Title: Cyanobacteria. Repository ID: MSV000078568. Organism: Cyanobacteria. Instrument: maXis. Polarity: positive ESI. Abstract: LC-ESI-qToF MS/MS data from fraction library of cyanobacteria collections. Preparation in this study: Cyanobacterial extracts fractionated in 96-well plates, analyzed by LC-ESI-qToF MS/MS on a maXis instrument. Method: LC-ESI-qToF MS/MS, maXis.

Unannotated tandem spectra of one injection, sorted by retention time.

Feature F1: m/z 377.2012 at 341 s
375.213 / 100; 360.217 / 29; 331.187 / 27; 298.179 / 26; 297.174 / 21; 267.155 / 22; 234.160 / 77; 207.097 / 26; 190.093 / 34; 149.058 / 71

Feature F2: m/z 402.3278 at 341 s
400.204 / 10; 333.940 / 9; 315.150 / 15; 314.162 / 10; 303.163 / 8; 284.267 / 26; 283.263 / 100; 181.165 / 10; 164.943 / 12; 121.062 / 9

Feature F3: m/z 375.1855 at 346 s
373.204 / 25; 373.157 / 25; 331.190 / 100; 330.175 / 22; 329.173 / 95; 317.174 / 49; 271.159 / 27; 229.126 / 31; 187.071 / 40; 163.078 / 22

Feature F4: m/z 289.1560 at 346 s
287.314 / 100; 250.076 / 51; 166.074 / 47; 161.064 / 49; 160.137 / 76; 159.116 / 43; 151.147 / 45; 135.125 / 48; 129.069 / 40; 125.056 / 46

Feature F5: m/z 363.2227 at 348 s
361.232 / 100; 345.236 / 6; 307.121 / 6; 287.130 / 7; 282.191 / 7; 215.146 / 7; 213.063 / 8; 147.121 / 8; 135.120 / 7; 91.049 / 6

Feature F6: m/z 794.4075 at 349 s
723.404 / 74; 722.411 / 100; 475.312 / 67; 424.174 / 69; 399.196 / 65; 390.221 / 65; 358.219 / 72; 357.202 / 100; 302.913 / 70; 280.141 / 83

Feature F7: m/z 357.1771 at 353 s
324.325 / 72; 307.749 / 75; 305.154 / 74; 289.106 / 100; 288.927 / 83; 288.132 / 79; 256.146 / 71; 220.930 / 69; 183.093 / 72; 164.111 / 74

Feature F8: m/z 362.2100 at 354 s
360.221 / 100; 359.217 / 68; 347.260 / 23; 336.070 / 22; 297.077 / 24; 234.936 / 22; 226.957 / 34; 223.132 / 25; 203.114 / 24; 201.086 / 28

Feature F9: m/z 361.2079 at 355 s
359.219 / 100; 359.165 / 2; 358.207 / 3; 290.905 / 2; 264.320 / 3; 195.105 / 2; 187.110 / 2; 138.064 / 2

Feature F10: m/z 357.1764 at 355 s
345.757 / 72; 326.356 / 76; 312.869 / 64; 301.208 / 63; 291.198 / 100; 289.922 / 85; 237.152 / 62; 184.982 / 70; 135.086 / 72; 119.078 / 61

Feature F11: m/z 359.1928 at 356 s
357.258 / 8; 357.203 / 100; 323.873 / 6; 316.168 / 6; 288.930 / 6; 279.149 / 6; 258.191 / 5; 183.114 / 7; 158.973 / 8; 133.111 / 6

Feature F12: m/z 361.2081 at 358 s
359.219 / 100

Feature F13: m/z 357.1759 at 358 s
355.268 / 61; 355.219 / 61; 355.185 / 73; 321.244 / 75; 292.189 / 50; 275.206 / 95; 232.175 / 50; 223.143 / 55; 220.935 / 100; 207.146 / 56

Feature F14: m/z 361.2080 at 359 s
359.220 / 100; 332.212 / 2; 169.111 / 2; 167.104 / 2

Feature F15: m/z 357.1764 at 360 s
275.200 / 66; 267.175 / 66; 226.907 / 100; 220.935 / 77; 199.150 / 74; 174.112 / 66; 162.134 / 67; 159.121 / 66; 155.106 / 66; 109.063 / 71

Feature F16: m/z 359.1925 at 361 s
357.203 / 100; 297.186 / 28; 211.137 / 26; 205.112 / 23; 204.147 / 24; 200.159 / 26; 149.105 / 29; 121.114 / 23; 105.071 / 27; 77.881 / 23

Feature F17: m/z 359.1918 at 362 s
357.198 / 100; 355.221 / 39; 343.240 / 38; 291.071 / 30; 257.195 / 29; 232.079 / 28; 223.127 / 35; 192.129 / 33; 148.086 / 35; 141.096 / 34

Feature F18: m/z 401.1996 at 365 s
399.377 / 85; 383.227 / 85; 341.192 / 80; 329.197 / 78; 327.161 / 88; 319.107 / 100; 263.871 / 78; 245.113 / 80; 144.982 / 88; 139.116 / 97

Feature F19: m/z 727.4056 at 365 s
546.905 / 98; 529.331 / 77; 388.271 / 100; 361.238 / 73; 315.178 / 73; 283.112 / 84; 260.929 / 100; 252.140 / 89; 175.040 / 77; 149.095 / 80

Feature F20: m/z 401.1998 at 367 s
399.253 / 71; 399.219 / 98; 353.170 / 67; 310.320 / 64; 275.199 / 100; 202.168 / 68; 193.101 / 64; 151.076 / 69; 119.091 / 73; 66.923 / 64

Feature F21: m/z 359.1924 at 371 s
357.259 / 78; 357.204 / 100; 339.222 / 50; 315.193 / 65; 292.908 / 49; 277.239 / 50; 220.959 / 49; 214.128 / 49; 155.109 / 53; 145.098 / 48

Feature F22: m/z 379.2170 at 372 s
377.228 / 46; 362.241 / 16; 331.201 / 16; 302.144 / 23; 301.140 / 100; 291.160 / 40; 264.171 / 19; 249.147 / 25; 221.151 / 17; 191.105 / 77

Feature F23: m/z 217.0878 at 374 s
215.127 / 100; 184.091 / 72; 179.059 / 73; 178.089 / 83; 174.080 / 77; 161.052 / 68; 160.069 / 68; 149.054 / 68; 133.102 / 88; 104.043 / 71

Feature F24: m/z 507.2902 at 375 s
505.337 / 74; 488.347 / 88; 427.249 / 74; 421.176 / 86; 404.854 / 74; 384.942 / 100; 382.195 / 80; 215.104 / 82; 207.143 / 73; 127.042 / 73

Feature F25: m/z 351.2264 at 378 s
349.181 / 100; 337.232 / 32; 333.245 / 32; 323.252 / 75; 306.215 / 56; 305.208 / 98; 295.191 / 41; 145.100 / 32; 130.078 / 32; 123.044 / 29

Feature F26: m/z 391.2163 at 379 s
389.265 / 100; 389.190 / 44; 388.946 / 35; 374.240 / 30; 373.240 / 72; 305.173 / 60; 287.694 / 36; 276.131 / 32; 216.103 / 30; 213.229 / 50

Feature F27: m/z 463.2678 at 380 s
461.326 / 68; 461.221 / 68; 419.182 / 75; 392.209 / 83; 337.154 / 70; 253.168 / 70; 218.076 / 71; 215.086 / 100; 156.072 / 92; 147.117 / 70

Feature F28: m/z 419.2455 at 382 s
417.148 / 100; 405.255 / 59; 384.731 / 63; 359.228 / 93; 356.873 / 61; 305.060 / 67; 291.125 / 65; 206.050 / 67; 145.066 / 67; 127.143 / 61

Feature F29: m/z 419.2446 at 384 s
361.230 / 86; 299.164 / 61; 297.155 / 65; 277.218 / 55; 275.122 / 88; 230.143 / 64; 218.093 / 68; 207.134 / 61; 193.076 / 100; 93.071 / 56

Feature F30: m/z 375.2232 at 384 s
360.227 / 100; 359.217 / 48; 313.894 / 44; 311.235 / 35; 231.025 / 41; 229.175 / 43; 205.089 / 36; 165.094 / 35; 149.095 / 34; 128.987 / 48
